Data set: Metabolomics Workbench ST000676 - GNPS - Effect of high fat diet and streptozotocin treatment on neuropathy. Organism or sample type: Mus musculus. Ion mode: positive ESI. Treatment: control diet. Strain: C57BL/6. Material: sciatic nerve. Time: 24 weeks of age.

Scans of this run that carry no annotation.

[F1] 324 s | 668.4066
[651.3770,100]
[595.3096,38]
[668.4092,37]
[623.3505,12]
[610.4774,11]
[159.0770,8]
[253.1181,7]
[215.1423,7]
[539.2637,6]
[231.0771,4]

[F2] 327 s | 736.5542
[678.5012,100]
[595.4689,38]
[184.0724,17]
[719.5436,8]

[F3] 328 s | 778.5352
[778.5345,100]
[184.0719,12]
[743.1946,6]
[373.0957,6]
[371.1008,6]
[355.0720,5]
[357.0634,5]
[447.1160,5]
[372.1012,4]
[431.0844,4]
[505.1043,3]
[445.1176,3]
[281.0505,3]
[356.0673,3]
[429.0887,2]
[282.0499,2]
[343.0160,2]
[341.0182,2]
[605.5377,2]
[283.0481,1]
[520.1323,1]
[223.0618,1]

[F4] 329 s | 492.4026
[492.4048,100]
[102.1285,85]
[264.2633,13]
[447.3412,11]
[149.0216,7]
[447.3634,4]
[429.3662,4]

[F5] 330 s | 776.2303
[776.2309,100]
[371.0998,28]
[355.0699,25]
[445.1183,18]
[429.0880,15]
[741.1989,12]
[281.0500,11]
[341.0170,9]
[503.0977,7]
[503.1205,4]
[297.0832,4]
[266.9986,3]
[519.1359,3]
[593.4429,3]
[223.0577,3]
[389.1123,3]
[415.0300,2]
[207.0303,2]
[223.0700,1]
[717.4134,1]
[725.1495,1]

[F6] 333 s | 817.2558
[817.2587,100]
[219.1744,56]
[800.5143,25]
[179.1055,24]
[674.5110,17]
[758.4176,13]
[184.0717,12]
[632.3380,9]
[799.6337,9]
[582.3462,8]
[59.0619,7]
[688.4048,7]
[564.3548,6]
[757.4711,6]
[318.1756,6]
[233.1886,5]
[688.3846,5]
[674.5381,5]
[798.6677,4]
[758.6057,4]
[737.5482,4]
[470.2352,4]

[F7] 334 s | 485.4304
[485.4326,100]
[59.0622,33]
[468.3355,2]

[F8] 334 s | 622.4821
[622.4756,100]
[184.0731,22]
[510.1865,15]
[425.3910,11]
[566.2557,7]
[443.3976,7]
[527.2190,6]
[509.1924,6]
[454.1243,5]
[366.2363,4]
[384.2617,3]
[605.5210,3]
[279.1149,2]
[453.1278,2]
[443.4368,2]
[335.1776,2]
[605.4290,1]
[223.0514,1]
[509.1602,1]
[443.4152,1]
[215.1379,1]
[137.1308,1]

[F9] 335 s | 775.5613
[775.5511,100]
[590.5201,36]
[184.0732,10]
[339.2866,7]
[589.5179,4]
[660.5896,2]
[715.4308,2]

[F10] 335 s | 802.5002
[219.1733,100]
[220.1765,66]
[785.5264,48]
[729.4639,10]
[203.1421,4]

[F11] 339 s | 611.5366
[611.5389,100]
[551.3265,24]
[439.2025,8]
[495.2653,7]
[383.1432,1]

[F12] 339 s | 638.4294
[621.3085,100]
[638.4287,68]
[509.1867,18]
[565.2507,13]
[88.1132,12]

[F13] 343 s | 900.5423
[900.5492,100]
[717.4796,12]
[841.4760,11]
[695.4982,1]
[897.6765,1]

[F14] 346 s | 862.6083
[677.5485,100]
[804.5513,65]
[184.0724,5]

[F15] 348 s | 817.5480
[817.5417,100]
[219.1738,26]
[759.5619,14]
[184.0724,9]
[799.6456,9]
[744.4545,8]
[628.5389,7]
[730.5349,7]
[688.3975,5]
[179.1068,4]
[632.3298,3]
[637.5905,3]
[800.5311,3]
[619.5889,2]
[526.2889,2]
[470.2267,2]
[235.1670,1]
[772.5336,1]
[576.2644,1]

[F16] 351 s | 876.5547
[876.5482,100]
[691.6506,19]
[599.5368,15]
[603.5329,14]
[577.5203,14]
[604.5396,8]
[859.5580,7]
[789.5407,7]
[693.4815,7]
[817.4792,6]
[789.4685,3]
[780.5617,3]
[576.4871,3]
[689.6354,2]
[677.5621,2]
[691.5748,2]
[779.5551,2]
[605.5470,2]
[486.4056,2]
[575.4911,2]
[690.6433,2]
[184.0726,2]

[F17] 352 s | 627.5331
[627.5322,100]
[341.3047,15]
[497.4125,15]
[609.4631,7]
[420.3831,2]
[203.1784,1]
[625.5341,1]
[395.3148,1]
[269.2284,1]
[267.2667,1]

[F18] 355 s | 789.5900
[604.5351,100]
[603.5328,20]
[648.5042,5]

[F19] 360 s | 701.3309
[184.0724,100]
[683.5605,43]
[603.5261,13]
[575.4976,12]
[521.5154,11]
[264.2665,10]
[539.5117,9]
[520.5080,8]
[265.2709,7]
[503.5058,6]
[282.2841,5]
[682.5717,4]
[660.2874,4]
[643.2946,4]

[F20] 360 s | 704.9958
[184.0728,100]
[185.0754,35]
[686.5661,8]
[124.9999,8]

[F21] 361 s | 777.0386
[777.0319,100]
[591.5325,50]
[627.5340,35]
[592.5370,20]
[184.0734,11]
[763.4591,11]
[733.5170,7]
[577.5188,5]
[703.5718,5]
[341.3018,4]
[725.5537,3]

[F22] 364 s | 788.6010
[603.5328,100]
[647.5027,12]
[352.2846,7]
[339.2897,6]
[605.1460,6]
[265.2527,5]

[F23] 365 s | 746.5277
[746.5244,100]
[339.2889,31]
[385.2735,18]
[362.2445,8]
[605.4906,7]
[184.0728,5]
[310.2729,5]
[687.4204,3]
[408.2522,2]
[561.5242,2]
[728.5198,2]
[311.2548,1]
[361.2738,1]
[185.0751,1]

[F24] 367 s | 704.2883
[184.0732,100]
[185.0760,13]

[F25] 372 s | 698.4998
[698.5054,100]
[681.4676,64]
[311.2569,22]
[388.2595,12]
[557.4953,12]
[119.0856,8]
[339.2885,4]

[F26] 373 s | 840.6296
[655.5602,100]
[782.5688,31]
[760.6279,28]
[563.5399,26]
[581.5472,25]
[699.5300,16]
[313.2735,11]
[654.5522,7]
[653.5496,5]

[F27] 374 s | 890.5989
[705.5790,100]
[890.5889,99]
[613.5514,58]
[873.5849,23]
[832.5820,6]
[792.6617,5]

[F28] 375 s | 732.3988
[184.0729,100]
[730.2191,23]
[125.0001,10]
[184.8566,9]
[184.9622,7]
[496.3394,6]
[185.0663,6]
[185.1680,5]
[86.0976,4]
[549.4855,4]

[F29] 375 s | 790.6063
[732.5529,100]
[605.5435,33]
[649.5182,18]
[184.0733,14]
[604.5362,6]

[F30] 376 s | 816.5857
[816.5807,100]
[631.5506,37]
[758.5659,24]
[184.0713,13]
[630.5525,8]
[629.5475,4]
[733.5530,3]
[806.5697,3]
[807.5624,2]
[808.5757,2]
[675.5153,2]

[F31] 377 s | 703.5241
[184.0729,100]
[577.5187,81]

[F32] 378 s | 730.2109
[184.0727,100]
[712.5749,13]
[308.2952,9]
[711.5891,7]
[310.3104,7]
[185.0761,7]

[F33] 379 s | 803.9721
[184.0726,100]
[618.5549,69]
[621.4847,60]
[745.4791,58]
[782.5692,31]
[783.5563,21]
[758.5605,17]
[604.5428,15]
[783.5887,14]
[587.5284,11]
[688.6379,10]
[784.5737,8]
[801.9811,7]
[785.5922,7]
[617.5355,7]
[605.6064,6]
[803.9788,6]
[745.5532,6]
[605.5415,6]
[619.5477,6]
[599.5011,5]
[623.6392,5]

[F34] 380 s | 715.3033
[600.5038,100]
[574.4974,49]
[574.4771,28]
[603.5313,24]
[573.4963,23]
[184.0731,17]
[599.4865,16]
[575.5233,13]
[288.2343,13]
[575.4757,11]
[535.5157,8]
[698.4694,8]
[697.5661,8]
[698.4908,7]
[697.5921,7]
[549.4961,6]
[264.2652,6]
[287.2395,5]
[553.5373,4]

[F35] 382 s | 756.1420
[184.0733,100]
[696.4771,23]
[697.4686,13]
[572.4868,8]
[708.6019,6]
[706.5220,6]
[572.4618,6]
[546.5509,6]
[728.4886,4]

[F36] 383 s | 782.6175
[184.0723,100]
[780.0748,22]
[124.9997,9]
[496.3382,8]
[184.9612,7]
[526.3258,4]

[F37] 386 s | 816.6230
[758.5690,100]
[631.5648,100]
[184.0726,12]
[675.5334,10]

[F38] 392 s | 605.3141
[605.3135,100]
[575.2999,36]
[117.0101,5]

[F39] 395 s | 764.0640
[623.4980,100]
[184.0714,84]
[746.5983,52]
[728.5911,41]
[764.0689,29]
[706.5335,22]
[579.5383,22]
[578.5195,18]
[746.6302,15]
[728.5658,15]
[758.5856,13]
[601.5047,12]
[747.5742,11]
[548.4972,10]
[721.4753,10]
[185.0722,8]
[579.5043,7]
[706.5909,7]
[622.5219,7]
[575.5190,7]
[566.5339,6]
[264.2727,5]

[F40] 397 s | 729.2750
[711.5884,100]
[549.5435,74]
[548.5364,56]
[265.2726,35]
[264.2669,34]
[184.0750,33]
[567.5638,30]
[566.5475,25]
[710.5824,23]
[567.5253,22]
[390.2712,13]
[547.5396,13]
[531.5277,10]
[284.2921,10]
[566.5318,8]
[548.5814,7]
[301.2978,7]
[547.4992,7]
[530.5276,7]
[669.4751,6]
[282.2776,5]
[339.2957,5]

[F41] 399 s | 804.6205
[746.5707,100]
[605.5508,39]
[619.5624,15]
[184.0732,14]

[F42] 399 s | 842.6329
[784.5844,100]
[657.5800,72]
[184.0733,10]
[701.5523,5]

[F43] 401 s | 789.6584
[604.5344,100]
[731.6024,48]
[184.0726,16]
[603.5333,11]
[605.5474,6]

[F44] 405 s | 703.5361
[703.5391,100]
[562.5209,10]
[312.2611,10]
[184.0720,9]
[313.2641,9]
[392.2811,5]
[311.2549,5]
[391.2785,5]
[314.2682,3]
[393.2811,3]
[561.5154,2]
[363.2519,1]
[560.5065,1]
[560.5291,1]
[390.2729,1]
[559.5100,1]
[341.2907,1]
[436.2856,1]
[314.2520,1]
[435.2784,1]
[685.5220,1]
[364.2413,1]

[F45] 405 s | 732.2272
[184.0723,100]
[185.0765,6]
[713.6002,5]
[591.5295,5]

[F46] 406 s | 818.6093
[760.5844,100]
[818.6112,89]
[184.0726,20]
[677.5518,10]

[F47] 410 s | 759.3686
[184.0728,100]
[185.0767,14]
[605.5468,5]
[756.5540,5]
[741.6160,5]
[757.5557,4]

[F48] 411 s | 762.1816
[184.0732,100]
[185.0760,30]
[125.0001,6]
[186.0777,5]

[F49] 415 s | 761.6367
[184.0727,100]
[185.0751,40]
[759.1612,20]
[125.0000,9]
[184.9620,6]
[497.3417,5]

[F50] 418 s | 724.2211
[361.2738,100]
[577.5156,100]
[364.2607,54]
[582.5215,32]
[583.5098,20]
[484.2644,16]
[339.2905,16]
[585.5223,10]
[583.5287,8]
[278.2872,5]

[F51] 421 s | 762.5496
[184.0734,100]
[185.0761,39]
[186.0773,17]
[760.1549,8]

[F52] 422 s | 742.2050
[724.6063,100]
[562.5488,26]
[264.2697,22]
[550.5511,18]
[725.5226,18]
[724.5673,16]
[601.5161,15]
[562.5738,14]
[278.2847,13]
[627.5421,11]
[580.5659,11]
[627.5195,10]
[544.5508,10]
[341.3166,5]
[250.2465,5]
[601.4969,4]
[284.2957,4]
[532.5302,4]

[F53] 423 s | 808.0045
[789.6428,100]
[627.5900,39]
[262.2538,15]
[749.5807,11]
[263.2554,11]
[609.5722,10]
[184.0726,9]
[645.6063,5]
[749.5107,5]
[625.5148,4]
[626.5888,4]

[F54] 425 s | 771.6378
[630.5469,100]
[629.5415,16]
[184.0721,15]
[628.5336,14]

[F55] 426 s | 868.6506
[810.5986,100]
[683.5953,89]
[184.0731,10]

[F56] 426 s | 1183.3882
[1183.3834,100]
[1120.3595,34]
[1120.6897,12]
[1177.7051,11]
[1173.2581,8]
[1087.3339,8]
[1050.1847,8]
[937.1096,7]
[1123.7273,6]
[993.6508,6]
[289.1499,6]
[1139.3672,5]
[1178.0410,4]
[614.3295,4]
[1177.3723,3]
[831.0378,3]
[1014.5668,3]
[588.3102,3]
[1173.7654,3]
[887.5784,2]
[803.3976,2]
[927.5175,2]

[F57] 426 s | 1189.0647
[1183.3855,100]
[1183.7163,37]
[1120.3594,34]
[1120.6980,12]
[1189.0559,12]
[1177.7062,9]
[1087.3359,7]
[1050.1940,7]
[1173.2614,6]
[1139.3674,6]
[993.6465,6]
[1184.0502,6]
[937.1023,6]
[289.1515,5]

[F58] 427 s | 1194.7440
[1183.3806,100]
[1183.7159,32]
[1120.3580,23]
[1189.0643,12]
[1120.6952,9]
[1173.2671,8]
[1189.3939,7]
[1184.0514,7]
[1177.7133,6]
[937.1095,6]
[289.1489,5]
[1123.7256,5]
[1087.3387,5]

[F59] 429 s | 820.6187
[820.6110,100]
[679.5649,31]
[635.5880,11]
[184.0727,10]
[762.5860,6]
[634.5811,2]

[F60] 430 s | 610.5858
[610.5847,100]
[592.5653,48]
[575.4897,22]
[59.0629,14]
[264.2687,14]
[574.5563,11]
[312.2606,6]
[338.2762,6]
[593.5038,6]
[562.5540,4]
[339.2807,4]
[313.2617,4]
[252.2679,3]
[311.2563,3]
[337.2758,3]
[534.5251,3]

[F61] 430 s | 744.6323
[603.5338,100]
[184.0729,59]
[742.2078,4]

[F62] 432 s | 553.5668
[535.5275,100]
[265.2726,40]
[264.2689,39]
[517.5151,13]
[283.2816,7]
[282.2775,5]

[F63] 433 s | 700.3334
[311.2508,100]
[559.5124,62]
[390.2764,30]
[313.2849,24]
[559.4834,12]
[337.2672,5]
[292.3041,4]
